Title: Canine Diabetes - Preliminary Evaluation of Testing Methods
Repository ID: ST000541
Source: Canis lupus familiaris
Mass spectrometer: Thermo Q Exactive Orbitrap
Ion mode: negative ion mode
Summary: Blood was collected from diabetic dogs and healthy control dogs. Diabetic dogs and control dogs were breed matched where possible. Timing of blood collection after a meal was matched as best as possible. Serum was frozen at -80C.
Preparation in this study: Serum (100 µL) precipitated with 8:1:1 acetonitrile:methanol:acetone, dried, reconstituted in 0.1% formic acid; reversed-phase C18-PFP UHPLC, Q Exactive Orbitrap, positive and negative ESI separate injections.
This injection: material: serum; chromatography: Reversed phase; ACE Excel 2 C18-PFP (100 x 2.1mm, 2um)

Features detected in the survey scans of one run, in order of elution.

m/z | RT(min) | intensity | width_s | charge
296.001 | 9.06 | 4.2e4 | 3 | -
380.034 | 9.06 | 3.6e4 | 3 | -
199.098 | 9.08 | 1.1e5 | 4 | 1
453.176 | 9.08 | 8.8e4 | 4 | -
145.087 | 9.09 | 2.7e5 | 5 | 1
334.133 | 9.09 | 1.6e5 | 6 | 1
385.150 | 9.09 | 5.7e4 | 4 | -
422.139 | 9.09 | 5.7e4 | 4 | -
213.075 | 9.09 | 2.8e4 | 5 | -
186.114 | 9.12 | 1.6e5 | 4 | -
305.161 | 9.14 | 3.2e4 | 3 | -
212.002 | 9.15 | 1.3e5 | 5 | 1
92.025 | 9.15 | 1.2e5 | 8 | -
197.022 | 9.15 | 6.8e4 | 77 | -
94.925 | 9.15 | 3.9e4 | 78 | -
463.255 | 9.15 | 2.9e4 | 7 | -
164.035 | 9.17 | 3.3e5 | 3 | 1
333.156 | 9.17 | 5.3e4 | 3 | -
331.086 | 9.17 | 4.7e4 | 5 | -
181.054 | 9.17 | 3.8e4 | 4 | -
387.166 | 9.18 | 1.5e5 | 4 | 1
319.130 | 9.18 | 9.3e4 | 4 | -
241.108 | 9.18 | 5.6e4 | 4 | -
226.966 | 9.18 | 3.0e4 | 79 | -
200.129 | 9.20 | 4.0e5 | 3 | -
658.327 | 9.20 | 1.8e5 | 3 | 1
313.081 | 9.20 | 1.6e5 | 3 | -
583.313 | 9.20 | 4.8e4 | 9 | -
369.991 | 9.20 | 3.2e4 | 4 | -
243.124 | 9.21 | 1.9e5 | 3 | -
308.021 | 9.21 | 1.9e5 | 4 | 1
418.138 | 9.21 | 1.5e5 | 3 | -
217.030 | 9.21 | 4.6e4 | 40 | -
387.075 | 9.21 | 4.3e4 | 4 | -
297.992 | 9.21 | 3.9e4 | 4 | -
252.137 | 9.21 | 3.3e4 | 4 | -
91.026 | 9.21 | 3.1e4 | 105 | -
271.050 | 9.22 | 1.5e5 | 3 | -
347.124 | 9.22 | 8.5e4 | 3 | -
277.067 | 9.22 | 8.5e4 | 3 | -
580.256 | 9.22 | 3.5e4 | 3 | -
272.054 | 9.24 | 4.0e5 | 3 | 1
218.979 | 9.24 | 1.5e5 | 5 | 1
215.033 | 9.24 | 1.2e5 | 69 | -
262.025 | 9.24 | 8.2e4 | 3 | -
334.024 | 9.24 | 7.6e4 | 3 | -
159.103 | 9.24 | 6.6e4 | 8 | -
340.041 | 9.24 | 5.5e4 | 3 | -
90.980 | 9.24 | 2.9e4 | 56 | -
582.272 | 9.25 | 7.7e4 | 4 | -
193.035 | 9.25 | 4.5e4 | 21 | -
344.654 | 9.27 | 3.0e4 | 8 | -
145.087 | 9.28 | 2.4e5 | 8 | 1
215.002 | 9.28 | 9.3e4 | 7 | 1
144.067 | 9.28 | 5.5e4 | 8 | -
223.109 | 9.28 | 2.8e4 | 4 | -
232.995 | 9.30 | 1.7e5 | 5 | 1
660.342 | 9.30 | 8.8e4 | 4 | 1
155.071 | 9.30 | 4.0e4 | 6 | -
179.035 | 9.30 | 3.3e4 | 4 | -
357.101 | 9.31 | 3.2e5 | 4 | 1
206.952 | 9.31 | 8.0e4 | 5 | -
259.119 | 9.31 | 5.6e4 | 4 | -
530.279 | 9.33 | 2.1e5 | 4 | 1
98.024 | 9.34 | 8.5e4 | 18 | -
279.033 | 9.34 | 6.6e4 | 4 | -
336.149 | 9.34 | 3.2e4 | 4 | -
243.124 | 9.36 | 2.6e5 | 3 | 1
218.086 | 9.36 | 1.3e5 | 3 | 1
415.143 | 9.37 | 4.7e4 | 4 | 1
220.098 | 9.37 | 3.9e4 | 3 | -
200.093 | 9.38 | 1.0e5 | 8 | -
119.050 | 9.38 | 1.0e5 | 5 | -
411.073 | 9.38 | 7.0e4 | 4 | -
266.994 | 9.38 | 7.0e4 | 5 | -
514.284 | 9.40 | 2.8e5 | 3 | 1
229.144 | 9.41 | 2.8e4 | 9 | -
578.240 | 9.43 | 7.2e4 | 4 | -
217.108 | 9.43 | 5.8e4 | 4 | -
197.082 | 9.43 | 3.9e4 | 4 | -
345.229 | 9.43 | 3.7e4 | 3 | -
215.093 | 9.43 | 2.8e4 | 4 | -
214.145 | 9.44 | 2.9e5 | 3 | -
248.960 | 9.44 | 1.6e5 | 137 | 1
250.109 | 9.44 | 7.9e4 | 4 | -
343.086 | 9.44 | 3.1e4 | 5 | -
228.994 | 9.46 | 1.5e5 | 5 | -
333.007 | 9.46 | 1.1e5 | 5 | 1
169.087 | 9.46 | 4.9e4 | 8 | -
151.040 | 9.46 | 3.7e4 | 5 | -
102.957 | 9.47 | 4.6e5 | 105 | -
378.918 | 9.47 | 4.8e4 | 87 | -
343.212 | 9.49 | 2.5e5 | 6 | 1
227.093 | 9.49 | 2.0e5 | 3 | -
257.103 | 9.49 | 4.5e4 | 3 | -
530.279 | 9.49 | 3.7e4 | 7 | 1
411.239 | 9.50 | 2.2e5 | 4 | -
417.159 | 9.50 | 1.0e5 | 4 | 1
385.162 | 9.52 | 3.0e5 | 3 | -
201.023 | 9.52 | 1.9e5 | 5 | 1
193.050 | 9.52 | 3.3e4 | 4 | -
167.071 | 9.52 | 3.1e4 | 4 | -
403.161 | 9.53 | 7.7e4 | 4 | -
245.012 | 9.55 | 1.9e5 | 4 | 1
245.139 | 9.55 | 1.0e5 | 4 | -
329.070 | 9.55 | 6.3e4 | 5 | 1
335.023 | 9.55 | 5.1e4 | 4 | -
221.028 | 9.55 | 2.8e4 | 6 | -
512.268 | 9.58 | 1.3e5 | 4 | 1
199.064 | 9.58 | 1.3e5 | 4 | 1
140.047 | 9.58 | 9.4e4 | 34 | -
243.124 | 9.58 | 8.9e4 | 4 | -
221.080 | 9.58 | 6.8e4 | 4 | -
121.041 | 9.58 | 6.4e4 | 70 | -
138.031 | 9.58 | 4.3e4 | 29 | -
514.284 | 9.59 | 1.7e5 | 4 | 1
384.149 | 9.59 | 7.9e4 | 4 | 1
200.965 | 9.59 | 4.4e4 | 58 | -
387.167 | 9.59 | 3.0e4 | 5 | -
230.082 | 9.61 | 1.6e5 | 4 | 1
180.900 | 9.61 | 9.3e4 | 139 | -
357.101 | 9.61 | 7.1e4 | 5 | -
227.129 | 9.61 | 4.4e4 | 4 | -
227.002 | 9.62 | 3.0e5 | 6 | 1
194.046 | 9.62 | 1.8e5 | 3 | 1
343.212 | 9.64 | 1.1e5 | 3 | -
249.032 | 9.64 | 4.0e4 | 8 | -
238.932 | 9.64 | 3.9e4 | 87 | -
453.177 | 9.65 | 2.4e5 | 3 | -
92.025 | 9.65 | 2.2e5 | 213 | -
95.025 | 9.65 | 7.7e4 | 38 | -
88.004 | 9.66 | 1.6e5 | 80 | -
98.024 | 9.66 | 1.1e5 | 115 | -
99.020 | 9.66 | 4.8e4 | 42 | -
97.040 | 9.68 | 4.5e4 | 97 | -
91.030 | 9.68 | 4.4e4 | 25 | -
198.114 | 9.68 | 3.4e4 | 3 | -
84.028 | 9.68 | 3.4e4 | 67 | -
237.113 | 9.69 | 1.4e5 | 3 | -
227.090 | 9.69 | 1.0e5 | 3 | -
189.113 | 9.69 | 9.2e4 | 16 | 1
90.980 | 9.69 | 3.2e4 | 32 | -
422.139 | 9.71 | 1.7e5 | 3 | -
335.649 | 9.71 | 2.8e4 | 9 | -
257.139 | 9.72 | 6.7e4 | 3 | -
171.103 | 9.74 | 1.1e5 | 16 | 1
84.009 | 9.75 | 6.3e4 | 67 | -
236.096 | 9.75 | 4.2e4 | 5 | 1
185.082 | 9.75 | 3.9e4 | 7 | -
316.948 | 9.77 | 4.8e4 | 88 | -
273.134 | 9.78 | 3.7e4 | 3 | -
246.974 | 9.78 | 3.6e4 | 5 | -
272.096 | 9.79 | 4.1e4 | 4 | -
127.076 | 9.79 | 3.5e4 | 8 | -
245.139 | 9.81 | 4.2e4 | 4 | -
415.143 | 9.81 | 3.6e4 | 5 | -
135.031 | 9.81 | 3.2e4 | 70 | -
213.113 | 9.81 | 3.0e4 | 5 | -
343.086 | 9.82 | 3.0e5 | 5 | 1
243.033 | 9.82 | 9.5e4 | 5 | -
303.145 | 9.82 | 4.0e4 | 5 | -
411.238 | 9.82 | 2.7e4 | 3 | -
357.101 | 9.84 | 4.9e4 | 6 | -
189.078 | 9.84 | 3.1e4 | 69 | -
223.095 | 9.85 | 1.4e5 | 4 | -
257.139 | 9.85 | 3.2e4 | 5 | -
229.017 | 9.87 | 2.8e4 | 6 | -
397.179 | 9.88 | 2.8e5 | 3 | -
214.145 | 9.88 | 2.1e5 | 3 | -
424.198 | 9.88 | 5.7e4 | 3 | -
234.077 | 9.88 | 3.5e4 | 3 | -
229.062 | 9.90 | 2.6e5 | 3 | -
151.040 | 9.90 | 9.0e4 | 4 | -
183.066 | 9.90 | 5.5e4 | 4 | -
207.069 | 9.91 | 3.5e4 | 6 | -
213.113 | 9.92 | 1.7e5 | 3 | -
321.044 | 9.92 | 1.5e5 | 5 | 1
343.212 | 9.92 | 1.3e5 | 8 | 1
580.256 | 9.92 | 8.4e4 | 3 | -
415.143 | 9.92 | 4.9e4 | 5 | -
185.082 | 9.92 | 3.0e4 | 10 | -
209.037 | 9.95 | 2.7e5 | 3 | -
226.027 | 9.95 | 1.7e5 | 3 | -
277.024 | 9.95 | 1.2e5 | 3 | -
199.008 | 9.95 | 1.0e5 | 3 | -
104.025 | 9.95 | 3.9e4 | 79 | -
138.067 | 9.95 | 3.8e4 | 87 | -
347.125 | 9.97 | 3.9e5 | 3 | -
140.043 | 9.97 | 3.8e5 | 3 | -
644.243 | 9.97 | 1.5e5 | 3 | -
107.025 | 9.97 | 1.2e5 | 77 | -
572.243 | 9.97 | 1.0e5 | 3 | -
650.259 | 9.97 | 9.3e4 | 3 | -
241.108 | 9.97 | 8.9e4 | 3 | -
239.091 | 9.97 | 8.7e4 | 3 | -
584.274 | 9.97 | 6.5e4 | 5 | -
126.881 | 9.97 | 5.8e4 | 6 | -
574.242 | 9.97 | 4.2e4 | 3 | -
191.057 | 9.97 | 3.4e4 | 69 | -
150.031 | 9.97 | 3.2e4 | 70 | -
273.135 | 9.97 | 3.2e4 | 3 | -
133.041 | 9.97 | 2.9e4 | 94 | -
173.047 | 9.97 | 2.8e4 | 53 | -
109.041 | 9.98 | 3.7e5 | 83 | -
223.007 | 9.98 | 3.3e5 | 6 | 1
122.036 | 9.98 | 2.4e5 | 70 | -
136.052 | 9.98 | 1.9e5 | 70 | -
145.052 | 9.98 | 1.7e5 | 67 | -
110.036 | 9.98 | 1.5e5 | 94 | -
152.047 | 9.98 | 1.4e5 | 43 | -
134.036 | 9.98 | 1.2e5 | 70 | -
148.052 | 9.98 | 1.2e5 | 69 | -
113.035 | 9.98 | 1.2e5 | 64 | -
125.036 | 9.98 | 1.1e5 | 77 | -
108.020 | 9.98 | 1.1e5 | 70 | -
132.057 | 9.98 | 7.9e4 | 91 | -
127.051 | 9.98 | 7.6e4 | 73 | -
137.036 | 9.98 | 7.4e4 | 77 | -
123.020 | 9.98 | 6.8e4 | 43 | -
126.031 | 9.98 | 6.7e4 | 36 | -
118.041 | 9.98 | 6.6e4 | 113 | -
157.052 | 9.98 | 5.9e4 | 65 | -
158.847 | 9.98 | 5.6e4 | 4 | -
123.056 | 9.98 | 5.4e4 | 35 | -
225.022 | 9.98 | 5.4e4 | 5 | -
150.067 | 9.98 | 5.2e4 | 69 | -
159.067 | 9.98 | 5.2e4 | 70 | -
166.062 | 9.98 | 4.6e4 | 56 | -
154.062 | 9.98 | 4.4e4 | 53 | -
170.833 | 9.98 | 4.2e4 | 5 | -
147.068 | 9.98 | 3.5e4 | 67 | -
181.073 | 9.98 | 3.0e4 | 101 | -
166.833 | 9.98 | 3.0e4 | 3 | -
158.047 | 9.98 | 3.0e4 | 38 | -
124.028 | 9.98 | 2.9e4 | 62 | -
146.036 | 9.98 | 2.8e4 | 60 | -
139.051 | 9.98 | 2.8e4 | 76 | -
405.992 | 9.99 | 4.5e5 | 3 | -
407.988 | 9.99 | 3.0e5 | 3 | -
164.836 | 9.99 | 2.9e5 | 3 | -
107.036 | 9.99 | 2.5e5 | 66 | -
124.052 | 9.99 | 1.4e5 | 83 | -
130.041 | 9.99 | 1.2e5 | 67 | -
111.020 | 9.99 | 1.0e5 | 79 | -
149.047 | 9.99 | 7.5e4 | 94 | -
175.062 | 9.99 | 7.4e4 | 36 | -
141.031 | 9.99 | 6.9e4 | 67 | -
155.046 | 9.99 | 4.6e4 | 48 | -
155.071 | 9.99 | 4.6e4 | 6 | -
162.032 | 9.99 | 4.4e4 | 4 | -
162.067 | 9.99 | 4.4e4 | 32 | -
186.079 | 9.99 | 3.6e4 | 22 | -
107.050 | 10.01 | 4.0e5 | 3 | -
326.125 | 10.01 | 3.5e5 | 3 | -
378.095 | 10.01 | 3.1e5 | 3 | -
645.197 | 10.01 | 2.1e5 | 3 | -
340.075 | 10.01 | 1.6e5 | 5 | -
365.096 | 10.01 | 1.6e5 | 3 | -
426.049 | 10.01 | 1.5e5 | 3 | -
478.064 | 10.01 | 1.0e5 | 5 | -
651.215 | 10.01 | 8.7e4 | 3 | -
376.107 | 10.01 | 8.6e4 | 3 | -
400.078 | 10.01 | 6.0e4 | 3 | -
134.061 | 10.01 | 2.9e4 | 5 | -
173.118 | 10.02 | 4.4e5 | 4 | 1
416.094 | 10.02 | 3.7e5 | 5 | 1
228.160 | 10.02 | 2.3e5 | 3 | -
193.090 | 10.02 | 6.6e4 | 6 | -
400.049 | 10.02 | 5.8e4 | 4 | -
241.017 | 10.02 | 5.0e4 | 5 | -
406.066 | 10.02 | 4.6e4 | 4 | -
112.040 | 10.02 | 3.7e4 | 113 | -
269.139 | 10.03 | 7.6e4 | 3 | -
211.097 | 10.03 | 6.3e4 | 5 | -
243.033 | 10.05 | 4.0e5 | 5 | 1
260.114 | 10.05 | 4.8e4 | 3 | -
186.041 | 10.05 | 4.2e4 | 8 | -
347.244 | 10.06 | 2.0e5 | 3 | -
119.025 | 10.06 | 4.8e4 | 133 | -
164.927 | 10.08 | 4.3e5 | 83 | -
405.192 | 10.08 | 2.5e5 | 3 | -
379.083 | 10.08 | 2.1e5 | 5 | 1
395.163 | 10.08 | 1.6e5 | 3 | -
253.108 | 10.08 | 4.3e4 | 5 | -
82.029 | 10.08 | 4.1e4 | 89 | -
229.018 | 10.08 | 4.0e4 | 6 | -
441.054 | 10.08 | 3.5e4 | 5 | -
90.009 | 10.08 | 3.3e4 | 13 | -
276.127 | 10.09 | 9.6e4 | 9 | -
415.197 | 10.09 | 4.7e4 | 4 | -
154.899 | 10.09 | 3.5e4 | 50 | -
492.243 | 10.09 | 3.2e4 | 3 | -
261.985 | 10.09 | 2.8e4 | 5 | -
372.901 | 10.10 | 3.0e4 | 50 | -
96.969 | 10.12 | 3.2e5 | 84 | -
244.995 | 10.12 | 1.9e5 | 5 | 1
309.101 | 10.13 | 3.6e4 | 6 | -
494.258 | 10.16 | 4.2e4 | 8 | 1
300.902 | 10.16 | 2.8e4 | 82 | -
453.177 | 10.17 | 1.2e5 | 6 | 1
107.044 | 10.17 | 9.6e4 | 92 | -
112.954 | 10.19 | 2.8e4 | 51 | -
533.130 | 10.20 | 3.9e4 | 4 | -
90.980 | 10.20 | 3.2e4 | 69 | -
409.223 | 10.22 | 1.2e5 | 3 | -
215.129 | 10.22 | 4.8e4 | 4 | -
257.176 | 10.22 | 2.9e4 | 3 | -
226.928 | 10.22 | 2.8e4 | 50 | -
347.244 | 10.23 | 1.9e5 | 3 | -
159.103 | 10.25 | 9.2e4 | 7 | -
181.087 | 10.25 | 3.1e4 | 4 | -
138.020 | 10.28 | 2.8e5 | 5 | 1
259.028 | 10.28 | 2.2e5 | 5 | 1
453.286 | 10.28 | 1.6e5 | 3 | -
407.280 | 10.28 | 1.5e5 | 3 | -
155.071 | 10.28 | 4.6e4 | 6 | -
120.020 | 10.28 | 3.4e4 | 126 | -
319.130 | 10.29 | 1.5e5 | 3 | -
213.113 | 10.29 | 1.4e5 | 4 | 1
120.057 | 10.29 | 1.2e5 | 114 | -
244.995 | 10.29 | 8.1e4 | 5 | 1
264.012 | 10.29 | 5.4e4 | 9 | -
180.030 | 10.29 | 3.8e4 | 9 | -
177.078 | 10.29 | 3.6e4 | 70 | -
185.118 | 10.30 | 6.4e4 | 3 | -
133.052 | 10.30 | 5.8e4 | 83 | -
271.155 | 10.32 | 1.3e5 | 3 | -
225.113 | 10.33 | 3.7e5 | 4 | 1
405.205 | 10.33 | 2.7e5 | 4 | 1
169.087 | 10.33 | 2.2e5 | 4 | -
325.202 | 10.33 | 1.2e5 | 3 | -
195.102 | 10.33 | 9.9e4 | 4 | -
499.186 | 10.33 | 8.9e4 | 3 | -
140.047 | 10.33 | 7.3e4 | 43 | -
505.203 | 10.33 | 6.8e4 | 3 | -
209.085 | 10.33 | 4.7e4 | 5 | -
241.018 | 10.33 | 3.9e4 | 10 | -
367.139 | 10.33 | 3.4e4 | 4 | -
247.095 | 10.33 | 2.9e4 | 6 | -
92.007 | 10.35 | 2.0e5 | 467 | -
257.176 | 10.35 | 9.3e4 | 4 | -
227.038 | 10.35 | 3.2e4 | 5 | -
375.167 | 10.38 | 1.4e5 | 4 | -
449.276 | 10.38 | 1.2e5 | 4 | -
211.098 | 10.41 | 9.9e4 | 4 | -
427.197 | 10.41 | 5.5e4 | 4 | -
333.652 | 10.41 | 3.4e4 | 10 | 2
201.113 | 10.41 | 3.3e4 | 8 | -
293.139 | 10.41 | 2.8e4 | 11 | -
373.169 | 10.42 | 8.0e4 | 5 | 1
213.113 | 10.42 | 3.4e4 | 3 | -
191.931 | 10.42 | 2.8e4 | 83 | -
248.129 | 10.44 | 2.2e5 | 4 | -
223.097 | 10.44 | 1.8e5 | 4 | -
178.949 | 10.44 | 9.3e4 | 84 | -
378.918 | 10.44 | 4.4e4 | 82 | -
405.177 | 10.45 | 1.2e5 | 3 | -
104.954 | 10.47 | 1.8e5 | 83 | -
439.247 | 10.47 | 1.8e5 | 3 | 1
429.213 | 10.47 | 1.4e5 | 3 | -
253.108 | 10.48 | 1.0e5 | 3 | -
273.049 | 10.48 | 8.2e4 | 3 | -
301.072 | 10.51 | 8.7e4 | 4 | -
353.233 | 10.53 | 1.4e5 | 4 | -
329.233 | 10.53 | 1.1e5 | 4 | 1
287.140 | 10.53 | 1.1e5 | 4 | -
181.087 | 10.54 | 4.1e5 | 4 | 1
310.164 | 10.54 | 1.5e5 | 3 | -
254.979 | 10.54 | 1.1e5 | 5 | 1
217.064 | 10.54 | 4.1e4 | 4 | -
180.079 | 10.54 | 3.9e4 | 5 | -
180.973 | 10.55 | 3.3e5 | 85 | -
248.960 | 10.55 | 1.6e5 | 83 | -
173.118 | 10.55 | 1.2e5 | 4 | -
367.139 | 10.57 | 1.1e5 | 3 | -
439.247 | 10.58 | 1.6e5 | 4 | 1
334.660 | 10.58 | 4.5e4 | 12 | 2
237.022 | 10.58 | 4.4e4 | 7 | -
417.213 | 10.58 | 3.9e4 | 8 | -
185.118 | 10.58 | 3.1e4 | 6 | -
210.041 | 10.60 | 6.0e4 | 4 | -
320.886 | 10.60 | 4.1e4 | 82 | -
227.129 | 10.61 | 3.8e5 | 4 | 1
102.949 | 10.61 | 6.5e4 | 86 | -
249.111 | 10.61 | 4.5e4 | 5 | -
169.087 | 10.63 | 1.0e5 | 5 | -
498.290 | 10.64 | 1.3e5 | 4 | 1
267.087 | 10.64 | 5.0e4 | 4 | -
236.129 | 10.66 | 1.8e5 | 7 | 1
254.093 | 10.67 | 2.5e5 | 4 | -
141.092 | 10.68 | 4.6e4 | 4 | -
115.040 | 10.70 | 4.1e5 | 4 | -
361.127 | 10.70 | 1.5e5 | 4 | -
177.092 | 10.70 | 1.3e5 | 4 | -
162.067 | 10.70 | 3.6e4 | 7 | -
375.184 | 10.70 | 3.1e4 | 6 | -
345.155 | 10.72 | 4.2e4 | 4 | -
227.129 | 10.73 | 1.4e5 | 3 | -
369.155 | 10.73 | 1.1e5 | 3 | -
209.085 | 10.73 | 3.6e4 | 5 | -
